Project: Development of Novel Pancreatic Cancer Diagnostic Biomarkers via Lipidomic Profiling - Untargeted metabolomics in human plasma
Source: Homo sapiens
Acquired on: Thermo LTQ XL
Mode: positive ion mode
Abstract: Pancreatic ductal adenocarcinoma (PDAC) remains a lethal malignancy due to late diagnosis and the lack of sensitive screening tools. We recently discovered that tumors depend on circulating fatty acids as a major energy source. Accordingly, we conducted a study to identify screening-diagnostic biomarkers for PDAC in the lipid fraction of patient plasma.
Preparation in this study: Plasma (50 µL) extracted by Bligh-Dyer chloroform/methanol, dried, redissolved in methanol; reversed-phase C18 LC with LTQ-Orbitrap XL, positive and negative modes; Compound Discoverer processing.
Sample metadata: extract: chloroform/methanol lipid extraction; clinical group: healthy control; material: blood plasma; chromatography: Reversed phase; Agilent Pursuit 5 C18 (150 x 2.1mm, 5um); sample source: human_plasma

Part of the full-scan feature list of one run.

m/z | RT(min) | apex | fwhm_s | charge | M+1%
135.101 | 4.86 | 4.5e5 | 21 | - | -
199.168 | 4.86 | 3.1e5 | 2 | - | -
195.035 | 4.87 | 3.9e5 | 21 | - | -
325.308 | 4.90 | 4.0e5 | 4 | - | -
324.325 | 4.93 | 8.9e5 | 5 | - | -
326.340 | 4.93 | 3.6e6 | 4 | 1 | 22
209.050 | 4.93 | 2.3e5 | 5 | - | -
270.278 | 4.99 | 4.7e6 | 4 | 1 | 18
419.313 | 4.99 | 3.1e5 | 9 | - | -
298.309 | 5.01 | 1.0e7 | 4 | 1 | 20
320.291 | 5.01 | 2.0e6 | 4 | 1 | 19
352.355 | 5.04 | 4.2e5 | 3 | - | -
282.277 | 5.05 | 4.7e5 | 7 | - | -
281.171 | 5.07 | 4.3e5 | 17 | - | -
312.324 | 5.08 | 9.7e5 | 5 | - | -
697.655 | 5.11 | 1.0e6 | 4 | - | -
360.322 | 5.12 | 1.3e7 | 6 | 1 | 23
338.340 | 5.13 | 4.3e7 | 6 | 1 | 25
675.673 | 5.13 | 2.3e6 | 5 | 1 | 42
435.358 | 5.15 | 1.5e7 | 5 | 1 | 26
457.339 | 5.15 | 2.3e6 | 7 | - | -
98.983 | 5.15 | 7.2e5 | 3 | - | -
323.233 | 5.16 | 1.2e6 | 5 | - | -
340.355 | 5.22 | 3.8e6 | 4 | 1 | 24
362.337 | 5.23 | 1.3e6 | 3 | - | -
284.293 | 5.24 | 4.5e7 | 4 | 1 | 20
424.340 | 5.25 | 5.7e5 | 11 | - | -
230.246 | 5.25 | 3.9e5 | 26 | - | -
368.387 | 5.28 | 3.4e5 | 3 | - | -
298.309 | 5.32 | 1.5e6 | 4 | 1 | 19
354.371 | 5.33 | 2.9e5 | 2 | - | -
366.321 | 5.34 | 3.4e5 | 4 | - | -
157.083 | 5.34 | 2.7e5 | 47 | - | -
195.035 | 5.35 | 4.1e5 | 50 | - | -
281.171 | 5.36 | 5.2e5 | 49 | - | -
83.046 | 5.40 | 2.0e5 | 6 | - | -
370.329 | 5.48 | 3.1e5 | 7 | - | -
308.293 | 5.49 | 1.1e6 | 4 | - | -
466.532 | 5.49 | 7.1e5 | 23 | 1 | 31
135.101 | 5.49 | 5.5e5 | 51 | - | -
244.262 | 5.49 | 3.9e5 | 20 | - | -
209.051 | 5.49 | 3.7e5 | 48 | - | -
260.192 | 5.49 | 3.5e5 | 48 | - | -
391.282 | 5.49 | 2.9e5 | 21 | - | -
149.116 | 5.49 | 2.2e5 | 6 | - | -
298.309 | 5.52 | 5.5e5 | 5 | - | -
429.370 | 5.56 | 7.4e5 | 5 | - | -
312.324 | 5.56 | 6.3e5 | 5 | - | -
372.291 | 5.56 | 2.8e5 | 8 | - | -
396.418 | 5.60 | 8.1e5 | 8 | - | -
362.337 | 5.62 | 3.8e5 | 3 | - | -
340.355 | 5.63 | 2.2e6 | 4 | 1 | 22
326.339 | 5.64 | 3.1e5 | 3 | - | -
366.371 | 5.65 | 1.8e6 | 4 | 1 | 26
388.353 | 5.65 | 3.6e5 | 3 | - | -
675.540 | 5.70 | 1.2e6 | 5 | 1 | 40
391.282 | 5.73 | 2.0e5 | 3 | - | -
149.116 | 5.74 | 2.0e5 | 23 | - | -
322.309 | 5.77 | 1.6e5 | 2 | - | -
185.092 | 5.78 | 1.9e5 | 8 | - | -
701.556 | 5.80 | 1.1e6 | 7 | 1 | 41
312.324 | 5.83 | 6.1e5 | 5 | - | -
396.418 | 5.83 | 5.6e5 | 5 | - | -
199.168 | 5.83 | 1.5e5 | 11 | - | -
391.282 | 5.87 | 1.7e5 | 10 | - | -
410.433 | 5.88 | 1.8e5 | 4 | - | -
230.246 | 5.88 | 1.6e5 | 11 | - | -
83.046 | 5.90 | 1.6e5 | 13 | - | -
442.351 | 5.92 | 8.1e5 | 6 | 1 | 25
185.099 | 5.96 | 2.0e5 | 6 | - | -
689.555 | 5.99 | 3.7e5 | 5 | 1 | 40
199.168 | 6.00 | 1.6e5 | 10 | - | -
407.383 | 6.03 | 2.9e5 | 12 | - | -
780.550 | 6.10 | 8.0e5 | 8 | 1 | 47
424.449 | 6.18 | 4.0e5 | 4 | - | -
281.171 | 6.20 | 1.4e5 | 4 | - | -
242.283 | 6.20 | 1.2e5 | 5 | - | -
185.092 | 6.21 | 1.6e5 | 8 | - | -
143.045 | 6.21 | 1.1e5 | 4 | - | -
680.477 | 6.23 | 2.4e5 | 5 | - | -
663.450 | 6.24 | 1.1e6 | 5 | 1 | 44
703.571 | 6.27 | 2.5e6 | 4 | 1 | 43
400.339 | 6.27 | 9.3e4 | 3 | - | -
806.565 | 6.36 | 5.5e5 | 8 | 1 | 47
62.067 | 6.38 | 6.7e4 | 6 | - | -
732.549 | 6.41 | 1.5e5 | 5 | - | -
729.587 | 6.41 | 9.5e4 | 4 | - | -
199.168 | 6.41 | 8.5e4 | 20 | - | -
782.567 | 6.46 | 8.1e5 | 6 | 1 | 44
185.092 | 6.52 | 1.0e5 | 11 | - | -
808.582 | 6.54 | 1.0e5 | 6 | - | -
705.587 | 6.54 | 8.1e4 | 4 | - | -
758.566 | 6.59 | 1.1e6 | 9 | 1 | 44
209.050 | 6.68 | 2.5e5 | 15 | - | -
195.035 | 6.69 | 2.1e5 | 13 | - | -
143.045 | 6.69 | 1.2e5 | 8 | - | -
242.283 | 6.70 | 7.6e5 | 21 | 1 | 17
83.046 | 6.70 | 1.1e5 | 8 | - | -
185.092 | 6.71 | 1.7e5 | 12 | - | -
149.116 | 6.71 | 1.2e5 | 11 | - | -
379.352 | 6.77 | 1.6e6 | 8 | 1 | 20
784.581 | 6.86 | 1.5e6 | 4 | 1 | 47
808.581 | 6.86 | 5.3e5 | 5 | 1 | 42
792.585 | 6.87 | 3.7e5 | 3 | - | -
818.601 | 6.87 | 2.5e5 | 3 | - | -
810.596 | 6.88 | 2.9e5 | 3 | - | -
61.064 | 6.89 | 3.5e6 | 9 | - | -
369.349 | 6.90 | 1.4e6 | 3 | 1 | 30
452.480 | 6.90 | 1.0e6 | 8 | 1 | 28
742.570 | 6.91 | 8.2e5 | 5 | 1 | 47
772.580 | 6.93 | 3.2e5 | 2 | - | -
768.587 | 6.94 | 1.2e6 | 4 | 1 | 50
426.355 | 6.95 | 5.9e5 | 8 | - | -
259.189 | 6.96 | 1.5e6 | 12 | 1 | 15
281.170 | 6.97 | 3.1e5 | 5 | - | -
731.602 | 7.00 | 2.7e5 | 6 | - | -
734.565 | 7.02 | 1.3e5 | 6 | - | -
834.597 | 7.03 | 1.9e5 | 7 | - | -
760.582 | 7.14 | 9.0e5 | 8 | 1 | 47
810.596 | 7.23 | 3.8e5 | 7 | 1 | 48
786.597 | 7.39 | 6.6e5 | 11 | 1 | 51
258.278 | 7.51 | 5.8e6 | 29 | 1 | 18
149.116 | 7.51 | 1.6e5 | 27 | - | -
185.092 | 7.53 | 4.0e5 | 25 | - | -
149.116 | 7.61 | 1.5e5 | 3 | - | -
812.613 | 7.62 | 3.3e5 | 10 | 1 | 53
480.512 | 7.73 | 1.6e6 | 8 | 1 | 33
259.281 | 7.78 | 7.7e5 | 14 | - | -
391.282 | 7.79 | 2.0e5 | 10 | - | -
759.634 | 7.90 | 3.8e5 | 8 | 1 | 45
785.649 | 7.92 | 1.9e5 | 16 | - | -
788.613 | 8.01 | 3.7e5 | 8 | 1 | 48
421.399 | 8.02 | 1.6e5 | 5 | - | -
115.014 | 8.03 | 1.5e5 | 8 | - | -
157.078 | 8.04 | 1.9e5 | 4 | - | -
811.665 | 8.13 | 3.3e5 | 11 | - | -
812.669 | 8.15 | 1.7e5 | 6 | - | -
494.527 | 8.20 | 1.6e5 | 4 | - | -
135.101 | 8.30 | 4.0e5 | 159 | - | -
260.192 | 8.30 | 2.8e5 | 55 | - | -
149.116 | 8.30 | 1.9e5 | 48 | - | -
279.157 | 8.30 | 1.6e5 | 6 | - | -
195.035 | 8.41 | 3.6e5 | 171 | - | -
276.215 | 8.41 | 2.0e5 | 11 | - | -
391.282 | 8.52 | 2.3e5 | 23 | - | -
647.455 | 8.61 | 6.0e5 | 9 | 1 | 46
157.082 | 8.64 | 3.7e5 | 56 | - | -
508.542 | 8.72 | 2.7e6 | 10 | 1 | 36
272.293 | 8.77 | 8.3e5 | 28 | - | -
466.495 | 8.82 | 2.4e5 | 6 | - | -
391.282 | 8.82 | 2.3e5 | 13 | - | -
104.114 | 8.94 | 1.9e5 | 27 | - | -
157.061 | 8.97 | 1.7e5 | 8 | - | -
787.665 | 9.00 | 2.6e5 | 10 | - | -
813.681 | 9.02 | 4.0e5 | 13 | 1 | 55
100.998 | 9.11 | 1.9e5 | 17 | - | -
115.014 | 9.12 | 2.4e5 | 20 | - | -
157.066 | 9.12 | 2.3e5 | 7 | - | -
171.098 | 9.18 | 1.8e5 | 10 | - | -
157.061 | 9.19 | 2.1e5 | 3 | - | -
464.449 | 9.37 | 5.4e5 | 12 | - | -
463.445 | 9.39 | 2.0e6 | 12 | - | -
391.282 | 9.51 | 2.1e5 | 21 | - | -
157.060 | 9.59 | 2.6e5 | 11 | - | -
100.998 | 9.59 | 2.3e5 | 13 | - | -
801.680 | 9.73 | 2.2e5 | 6 | - | -
391.282 | 9.80 | 2.1e5 | 6 | - | -
171.098 | 9.80 | 2.0e5 | 22 | - | -
230.246 | 9.83 | 2.0e5 | 7 | - | -
259.281 | 9.94 | 2.5e5 | 48 | - | -
536.573 | 10.02 | 8.1e5 | 12 | - | -
259.281 | 10.06 | 2.9e5 | 17 | - | -
537.577 | 10.07 | 3.3e5 | 8 | - | -
270.314 | 10.13 | 3.9e6 | 23 | 1 | 20
494.527 | 10.22 | 3.4e5 | 4 | - | -
288.315 | 10.28 | 2.4e5 | 8 | - | -
286.309 | 10.31 | 1.5e7 | 43 | 1 | 19
815.697 | 10.47 | 2.3e5 | 6 | - | -
494.563 | 10.58 | 6.6e5 | 35 | - | -
195.035 | 10.59 | 2.7e5 | 97 | - | -
135.101 | 10.69 | 2.5e5 | 27 | - | -
100.998 | 10.76 | 2.6e5 | 34 | - | -
171.098 | 10.76 | 2.3e5 | 5 | - | -
158.963 | 10.92 | 3.0e5 | 34 | - | -
226.950 | 10.93 | 3.3e5 | 36 | - | -
171.098 | 11.05 | 2.3e5 | 9 | - | -
100.998 | 11.27 | 2.5e5 | 12 | - | -
369.350 | 11.38 | 4.5e5 | 21 | - | -
258.278 | 11.55 | 2.0e6 | 97 | - | -
259.281 | 11.59 | 3.5e5 | 86 | - | -
157.061 | 11.87 | 2.7e5 | 98 | - | -
100.998 | 11.94 | 2.3e5 | 13 | - | -
522.558 | 12.01 | 5.5e5 | 12 | - | -
544.540 | 12.01 | 3.6e5 | 8 | - | -
157.061 | 12.01 | 2.9e5 | 84 | - | -
226.950 | 12.02 | 3.2e5 | 52 | - | -
158.963 | 12.17 | 2.7e5 | 46 | - | -
195.035 | 12.17 | 2.7e5 | 112 | - | -
90.976 | 12.21 | 2.6e5 | 3 | - | -
100.998 | 12.41 | 2.8e5 | 78 | - | -
282.174 | 12.44 | 2.0e5 | 7 | - | -
367.334 | 12.72 | 7.6e5 | 15 | - | -
282.174 | 12.82 | 1.8e5 | 8 | - | -
83.046 | 12.83 | 8.5e5 | 207 | - | -
158.963 | 12.93 | 1.8e5 | 4 | - | -
282.174 | 12.98 | 1.9e5 | 3 | - | -
282.174 | 13.14 | 1.8e5 | 4 | - | -
695.571 | 13.40 | 2.4e5 | 16 | - | -
690.615 | 13.42 | 2.6e5 | 25 | - | -
157.061 | 13.66 | 2.4e5 | 13 | - | -
157.061 | 13.75 | 2.3e5 | 8 | - | -
100.998 | 13.75 | 2.0e5 | 5 | - | -
282.174 | 13.89 | 1.9e5 | 4 | - | -
260.192 | 14.02 | 2.5e5 | 86 | - | -
100.998 | 14.02 | 2.3e5 | 14 | - | -
195.035 | 14.02 | 2.3e5 | 6 | - | -
209.051 | 14.03 | 8.7e5 | 494 | - | -
90.976 | 14.03 | 2.4e5 | 7 | - | -
369.349 | 14.09 | 6.2e5 | 50 | - | -
645.555 | 14.09 | 2.3e5 | 9 | - | -
90.976 | 14.15 | 2.5e5 | 6 | - | -
100.998 | 14.23 | 2.5e5 | 4 | - | -
157.061 | 14.25 | 2.2e5 | 3 | - | -
534.527 | 14.27 | 5.5e5 | 14 | - | -
90.976 | 14.28 | 2.3e5 | 3 | - | -
533.524 | 14.31 | 1.6e6 | 16 | - | -
550.589 | 14.32 | 4.4e5 | 14 | - | -
157.081 | 14.54 | 6.3e5 | 381 | - | -
157.061 | 14.54 | 2.5e5 | 25 | - | -
391.282 | 14.54 | 2.0e5 | 7 | - | -
158.963 | 14.79 | 3.9e5 | 123 | - | -
353.265 | 14.79 | 2.1e5 | 24 | - | -
260.192 | 14.90 | 2.6e5 | 168 | - | -
282.174 | 14.92 | 2.4e5 | 33 | - | -
157.061 | 14.99 | 2.7e5 | 22 | - | -
90.976 | 14.99 | 2.6e5 | 47 | - | -
157.067 | 15.13 | 2.2e5 | 21 | - | -
369.350 | 15.33 | 1.1e6 | 51 | - | -
370.353 | 15.46 | 2.9e5 | 36 | - | -
157.079 | 15.47 | 3.3e5 | 7 | - | -
157.061 | 15.47 | 2.2e5 | 7 | - | -
157.067 | 15.76 | 2.5e5 | 19 | - | -
666.616 | 15.83 | 3.6e5 | 77 | - | -
671.571 | 15.91 | 4.4e5 | 80 | - | -
282.174 | 15.97 | 2.4e5 | 35 | - | -
185.092 | 16.18 | 1.1e6 | 469 | - | -
90.976 | 16.19 | 3.5e5 | 71 | - | -
100.998 | 16.20 | 2.9e5 | 173 | - | -
143.045 | 16.22 | 7.4e5 | 468 | - | -
115.014 | 16.22 | 4.1e5 | 442 | - | -
157.061 | 16.22 | 3.6e5 | 87 | - | -
353.265 | 16.33 | 2.4e5 | 24 | - | -
104.114 | 16.83 | 1.6e5 | 3 | - | -
282.174 | 16.90 | 1.9e5 | 10 | - | -
561.555 | 17.11 | 3.7e5 | 15 | - | -
522.594 | 17.20 | 2.9e5 | 36 | - | -
438.501 | 17.21 | 5.4e5 | 21 | - | -
195.035 | 17.28 | 6.2e5 | 18 | - | -
171.098 | 17.54 | 4.3e5 | 53 | - | -
362.924 | 17.57 | 7.1e5 | 17 | - | -
143.045 | 17.57 | 3.8e5 | 3 | - | -
226.950 | 17.58 | 4.3e6 | 16 | - | -
83.046 | 17.58 | 3.7e6 | 15 | - | -
158.963 | 17.58 | 3.3e6 | 17 | - | -
90.976 | 17.58 | 3.1e6 | 15 | - | -
294.937 | 17.58 | 9.4e5 | 16 | - | -
115.036 | 17.62 | 4.2e5 | 10 | - | -
157.082 | 17.65 | 1.1e6 | 32 | - | -
220.933 | 17.73 | 4.6e5 | 4 | - | -
205.073 | 17.80 | 1.6e7 | 7 | 1 | 7
145.016 | 17.80 | 1.5e7 | 7 | - | -
189.096 | 17.80 | 9.0e6 | 6 | - | -
191.022 | 17.80 | 2.8e6 | 7 | - | -
274.974 | 17.80 | 1.5e6 | 6 | - | -
163.027 | 17.80 | 9.5e5 | 5 | - | -
258.996 | 17.80 | 8.8e5 | 2 | - | -
161.065 | 17.81 | 1.9e6 | 6 | - | -
177.037 | 17.81 | 1.6e6 | 6 | - | -
129.039 | 17.83 | 2.0e6 | 6 | - | -
191.094 | 17.83 | 1.2e6 | 5 | - | -
190.097 | 17.83 | 1.0e6 | 5 | - | -
221.046 | 17.91 | 4.6e5 | 5 | - | -
121.121 | 17.92 | 3.0e7 | 29 | - | -
103.111 | 17.97 | 1.5e7 | 44 | - | -
171.098 | 18.29 | 2.9e5 | 16 | - | -
121.121 | 18.31 | 3.0e7 | 34 | - | -
103.111 | 18.31 | 1.5e7 | 15 | - | -
171.098 | 18.54 | 2.8e5 | 4 | - | -
171.098 | 18.63 | 3.1e5 | 16 | - | -
103.111 | 18.67 | 1.4e7 | 7 | - | -
171.098 | 19.00 | 3.1e5 | 7 | - | -
177.006 | 19.05 | 3.4e5 | 10 | - | -
171.098 | 19.10 | 2.9e5 | 3 | - | -
171.098 | 19.34 | 3.2e5 | 6 | - | -
177.006 | 19.34 | 3.0e5 | 5 | - | -
121.121 | 19.35 | 3.2e7 | 53 | - | -
152.946 | 19.41 | 3.1e5 | 5 | - | -
171.098 | 19.43 | 3.2e5 | 3 | - | -
191.022 | 19.47 | 3.7e5 | 75 | - | -
121.121 | 19.59 | 3.2e7 | 6 | - | -
177.006 | 19.64 | 3.8e5 | 11 | - | -
171.098 | 19.66 | 3.1e5 | 4 | - | -
177.006 | 19.81 | 3.8e5 | 12 | - | -
